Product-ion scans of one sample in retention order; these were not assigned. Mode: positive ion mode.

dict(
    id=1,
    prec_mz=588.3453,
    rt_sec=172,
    mass_to_charge=np.array([262.1636, 585.2867, 586.2953, 306.1920, 588.3484, 350.2070, 574.3338, 158.0454, 439.2627, 308.2184, 461.2764, 265.0680, 438.2650, 350.2386, 548.1232, 533.1131, 497.0570, 114.0888]),
    h=np.array([100, 75, 62, 59, 55, 54, 52, 36, 35, 34, 33, 31, 31, 30, 30, 27, 26, 26])
)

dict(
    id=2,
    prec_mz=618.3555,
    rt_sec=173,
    mass_to_charge=np.array([336.2003, 380.2254, 337.2094, 287.9574, 424.2509, 292.1744, 160.0946, 197.0955, 269.1240, 204.1256, 335.1801, 396.2841, 359.2195, 453.2708, 603.3235, 574.3311, 222.1280, 475.9933]),
    h=np.array([100, 89, 40, 37, 33, 32, 28, 27, 27, 25, 25, 24, 23, 22, 21, 21, 20, 20])
)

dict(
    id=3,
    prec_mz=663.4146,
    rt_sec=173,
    mass_to_charge=np.array([618.3710, 336.1988, 380.2294, 622.0295, 292.1752, 619.3673, 590.3730, 248.1448, 424.2585, 204.1179, 648.4146, 220.1561, 600.3540, 382.2177, 648.3766, 425.2558, 513.3128, 420.2021]),
    h=np.array([100, 29, 26, 21, 20, 19, 17, 15, 15, 13, 11, 11, 9, 9, 9, 8, 8, 7])
)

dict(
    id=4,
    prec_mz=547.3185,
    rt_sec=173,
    mass_to_charge=np.array([133.0849, 177.1080, 221.1371, 265.1664, 89.0586, 382.2419, 309.1901, 338.2232, 531.3111, 353.2227, 503.3054, 327.1916, 415.2521, 223.1511, 354.2300, 530.2279, 532.3323, 178.1158]),
    h=np.array([100, 38, 35, 23, 20, 20, 16, 16, 15, 14, 14, 14, 13, 11, 10, 10, 9, 9])
)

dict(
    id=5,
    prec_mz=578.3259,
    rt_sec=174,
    mass_to_charge=np.array([561.3093, 103.0364, 562.3161, 133.0828, 351.1673, 576.3727, 104.0421, 325.2074, 424.1282, 147.0627, 480.1783, 341.1748, 149.0927, 354.2251, 99.0480, 294.1815, 265.1665, 295.1349]),
    h=np.array([100, 68, 42, 29, 18, 17, 17, 17, 15, 14, 14, 13, 13, 13, 12, 12, 12, 12])
)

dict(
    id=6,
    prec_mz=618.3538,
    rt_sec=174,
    mass_to_charge=np.array([540.0020, 331.9557, 252.9265, 602.3334, 175.1026, 352.2369, 336.2056, 530.2904, 397.2654, 402.8970, 490.9124, 572.3307, 551.0153, 395.2343, 190.0242, 483.3236, 187.1131, 382.2325]),
    h=np.array([100, 75, 74, 71, 62, 61, 57, 55, 51, 51, 51, 49, 49, 47, 46, 45, 45, 44])
)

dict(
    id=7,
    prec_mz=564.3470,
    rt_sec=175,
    mass_to_charge=np.array([564.3554, 133.0861, 547.3350, 561.3221, 177.1094, 229.1189, 103.0377, 311.1826, 440.2469, 265.1485, 279.1605, 175.1005, 235.1152, 237.1060, 365.1820, 465.2210, 183.0975, 279.1501]),
    h=np.array([100, 62, 37, 37, 21, 17, 15, 15, 13, 12, 12, 12, 12, 11, 11, 11, 10, 10])
)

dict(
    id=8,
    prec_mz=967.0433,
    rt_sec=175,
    mass_to_charge=np.array([922.0068, 923.0094, 677.9750, 924.0212, 321.9340, 790.0021]),
    h=np.array([100, 21, 12, 5, 5, 5])
)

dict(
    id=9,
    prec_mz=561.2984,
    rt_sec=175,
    mass_to_charge=np.array([133.0872, 523.1528, 297.1556, 172.0981, 323.2102, 177.1285, 279.1440, 520.2684, 435.2681, 134.0879, 191.0908, 462.2294, 219.1227, 235.0966, 227.0968, 351.2066, 176.0775, 181.0896]),
    h=np.array([100, 61, 54, 50, 50, 49, 49, 48, 45, 44, 41, 41, 40, 39, 37, 36, 36, 35])
)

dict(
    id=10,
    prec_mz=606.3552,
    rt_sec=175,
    mass_to_charge=np.array([591.3552, 133.0834, 136.1143, 139.0474, 241.1461, 481.2804, 299.1223, 567.2473, 265.1667, 590.3538, 221.8980, 279.1920, 395.2341, 589.3527, 563.0313, 588.3575, 228.1163, 424.2509]),
    h=np.array([100, 58, 52, 52, 51, 47, 45, 45, 41, 39, 35, 33, 31, 31, 30, 30, 29, 26])
)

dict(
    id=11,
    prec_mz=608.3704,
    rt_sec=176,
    mass_to_charge=np.array([591.3581, 592.3597, 133.0856, 89.0602, 606.3702, 177.1105, 221.1340, 178.1161, 588.3491, 355.6985, 203.1203, 87.0425, 308.1472, 593.3524, 371.2227]),
    h=np.array([100, 28, 22, 14, 14, 13, 9, 6, 5, 5, 4, 4, 4, 4, 4])
)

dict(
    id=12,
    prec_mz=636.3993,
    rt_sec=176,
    mass_to_charge=np.array([591.3584, 133.0861, 507.7279, 304.1683, 177.1108, 283.1740, 371.2205, 440.2742, 619.3914, 173.0939, 350.2215, 512.0522, 261.1236, 87.0424, 337.1223, 312.1533, 131.0775, 179.1017]),
    h=np.array([100, 67, 43, 29, 29, 28, 28, 27, 25, 24, 23, 23, 22, 22, 22, 22, 21, 19])
)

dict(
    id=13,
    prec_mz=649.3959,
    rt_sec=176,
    mass_to_charge=np.array([632.3887, 306.1902, 394.2436, 633.3979, 438.2766, 395.2458, 307.1973, 350.2224, 351.2304, 262.1628, 482.2907, 288.0739, 483.2860, 588.3908, 488.0613, 556.0460, 350.3585, 218.1470]),
    h=np.array([100, 44, 38, 34, 26, 25, 24, 17, 16, 15, 14, 12, 11, 11, 11, 10, 10, 9])
)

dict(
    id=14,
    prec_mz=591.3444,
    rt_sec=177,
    mass_to_charge=np.array([89.0589, 221.1431, 177.1103, 133.0880, 503.3048, 309.1924, 397.2466, 426.2684, 99.0454, 511.4589, 400.3079, 296.9556, 178.1120, 175.0942, 265.1642, 354.2368, 350.1424, 481.2602]),
    h=np.array([100, 67, 63, 42, 36, 28, 28, 19, 17, 16, 16, 15, 15, 15, 14, 14, 13, 13])
)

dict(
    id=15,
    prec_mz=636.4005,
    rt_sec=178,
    mass_to_charge=np.array([133.0838, 591.3606, 177.1138, 358.9306, 592.3773, 618.3770, 599.3284, 633.3796, 359.2266, 213.0143, 499.9960, 371.2296, 335.1775, 470.7029, 537.9450, 465.2742, 439.2678, 394.8816]),
    h=np.array([100, 66, 50, 44, 37, 36, 32, 32, 32, 29, 29, 28, 27, 27, 26, 26, 23, 22])
)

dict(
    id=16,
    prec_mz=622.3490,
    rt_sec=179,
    mass_to_charge=np.array([605.3380, 103.0389, 540.0032, 177.1127, 606.3427, 605.4077, 133.0847, 575.3539, 191.0890, 159.0650, 235.1192, 89.0617, 620.6329, 605.2570, 269.9507, 540.1462, 620.4043, 256.9986]),
    h=np.array([100, 48, 29, 29, 18, 18, 15, 14, 14, 13, 12, 12, 12, 12, 11, 11, 11, 11])
)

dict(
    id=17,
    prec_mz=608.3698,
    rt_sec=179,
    mass_to_charge=np.array([591.3541, 605.3383, 133.0849, 606.1191, 606.3234, 103.0399, 177.1040, 552.9642, 134.0922, 208.1115, 221.1435, 429.2340, 592.3514, 327.2364, 234.0172, 323.1720, 456.2412, 564.2302]),
    h=np.array([100, 67, 58, 45, 45, 43, 36, 36, 33, 33, 30, 29, 29, 29, 25, 25, 24, 24])
)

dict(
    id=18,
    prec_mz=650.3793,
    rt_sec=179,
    mass_to_charge=np.array([159.1108, 605.3498, 243.0332, 493.1576, 606.3594, 634.3690, 132.9869, 134.0962, 309.1880, 200.1085, 376.9733, 606.3190, 133.0827, 394.8980, 391.0360, 497.2969, 597.0349, 570.1920]),
    h=np.array([100, 96, 94, 93, 81, 80, 79, 79, 75, 72, 71, 69, 68, 65, 57, 52, 52, 42])
)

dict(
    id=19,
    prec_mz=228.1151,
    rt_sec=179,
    mass_to_charge=np.array([181.0871, 168.9526, 125.1350, 155.1138, 210.1341, 169.9255, 141.9577, 169.0838]),
    h=np.array([100, 72, 68, 52, 48, 46, 40, 40])
)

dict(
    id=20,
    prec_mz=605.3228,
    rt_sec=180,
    mass_to_charge=np.array([265.1694, 177.1151, 117.0914, 89.0628, 323.1759, 106.0549, 586.3705, 339.2087, 134.0870, 147.0732, 340.8696, 523.1357, 235.1161, 561.9394, 591.3511, 559.3562, 133.0829, 315.8831]),
    h=np.array([100, 92, 78, 71, 63, 58, 54, 53, 52, 51, 51, 47, 46, 46, 44, 44, 43, 42])
)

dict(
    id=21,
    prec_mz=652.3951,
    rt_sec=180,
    mass_to_charge=np.array([635.3829, 177.1125, 133.0855, 636.3900, 221.1328, 650.3929, 633.4500, 171.0190, 95.0490, 129.1014, 331.8625, 649.3055, 397.2372, 441.2630, 256.1582, 206.1326, 234.0287, 493.1726]),
    h=np.array([100, 68, 59, 22, 15, 14, 11, 10, 10, 10, 9, 9, 9, 9, 8, 8, 8, 8])
)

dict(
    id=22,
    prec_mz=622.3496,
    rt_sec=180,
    mass_to_charge=np.array([605.3370, 227.9285, 558.0173, 133.0868, 144.0948, 413.9729, 212.9339, 246.9292, 289.9493, 337.1944, 228.9216, 267.9468, 177.1134, 475.9912, 366.2248, 620.3957, 558.0750, 415.9762]),
    h=np.array([100, 85, 65, 63, 56, 54, 49, 49, 46, 46, 41, 41, 41, 41, 40, 40, 40, 38])
)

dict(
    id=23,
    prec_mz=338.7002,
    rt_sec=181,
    mass_to_charge=np.array([89.0588, 329.1924, 262.1663, 337.1699, 306.1932, 188.1290, 133.0845, 321.1209, 329.6958, 177.1094, 310.9922, 233.0661, 173.0774, 219.1366, 239.9738, 329.1597, 218.1424, 303.1133]),
    h=np.array([100, 79, 68, 46, 40, 29, 26, 26, 26, 23, 22, 21, 20, 20, 18, 17, 15, 15])
)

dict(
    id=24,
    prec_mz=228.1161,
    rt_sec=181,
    mass_to_charge=np.array([177.9773, 210.1101, 209.1133, 159.9758, 144.9907]),
    h=np.array([100, 70, 66, 65, 24])
)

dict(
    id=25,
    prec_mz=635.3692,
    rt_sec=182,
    mass_to_charge=np.array([177.1109, 133.0845, 309.1896, 265.1668, 89.0621, 178.1120, 397.2398, 131.0716, 273.0047, 348.9265, 338.2303, 371.2206, 265.1405, 283.0132, 353.2129, 175.0949, 310.1924, 632.3211]),
    h=np.array([100, 63, 60, 39, 29, 29, 25, 24, 24, 23, 23, 21, 21, 18, 17, 16, 16, 16])
)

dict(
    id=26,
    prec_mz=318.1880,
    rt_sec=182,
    mass_to_charge=np.array([133.0844, 89.0576, 177.1116, 199.1307, 281.2425, 194.0492, 191.1426, 280.9330, 261.1805]),
    h=np.array([100, 70, 63, 49, 17, 15, 14, 11, 10])
)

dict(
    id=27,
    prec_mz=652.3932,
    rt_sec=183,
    mass_to_charge=np.array([649.3616, 650.3949, 635.3785, 221.1152, 616.9861, 252.1545, 532.1741, 561.9201, 225.1524, 297.1547, 354.2239, 213.1308, 458.3065, 485.3079, 490.9977, 340.9942, 369.1370, 151.0933]),
    h=np.array([100, 55, 53, 44, 44, 42, 41, 36, 36, 33, 32, 32, 30, 30, 30, 27, 27, 27])
)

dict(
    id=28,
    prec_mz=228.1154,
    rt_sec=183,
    mass_to_charge=np.array([152.9745, 135.9475, 191.1063, 109.1030, 209.1952]),
    h=np.array([100, 96, 79, 76, 72])
)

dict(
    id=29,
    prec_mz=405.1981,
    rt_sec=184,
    mass_to_charge=np.array([167.9773, 396.2665, 336.2068, 309.1750, 257.2492, 292.1735, 347.2236, 322.6892, 385.9337, 155.1162, 345.1260, 369.1900, 233.0694, 347.2018, 403.2221, 266.8367, 278.1040, 290.1201]),
    h=np.array([100, 100, 91, 84, 75, 68, 68, 66, 64, 62, 58, 58, 56, 54, 53, 51, 51, 48])
)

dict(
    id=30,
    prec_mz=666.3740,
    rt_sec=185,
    mass_to_charge=np.array([666.3837, 622.0344, 623.0280, 195.1175, 163.1003, 664.4385, 551.3216, 475.9944, 543.6243, 584.3682, 286.1230, 588.0479, 113.0597, 320.1201, 664.3879, 415.0648, 147.0631, 341.0294]),
    h=np.array([100, 85, 43, 23, 21, 21, 19, 18, 17, 17, 16, 16, 15, 15, 15, 15, 14, 14])
)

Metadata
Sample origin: Homo sapiens
MS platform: maXis
Preparation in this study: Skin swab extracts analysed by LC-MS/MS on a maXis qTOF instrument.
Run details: material: skin swab extract
Title: skin swabs
Accession: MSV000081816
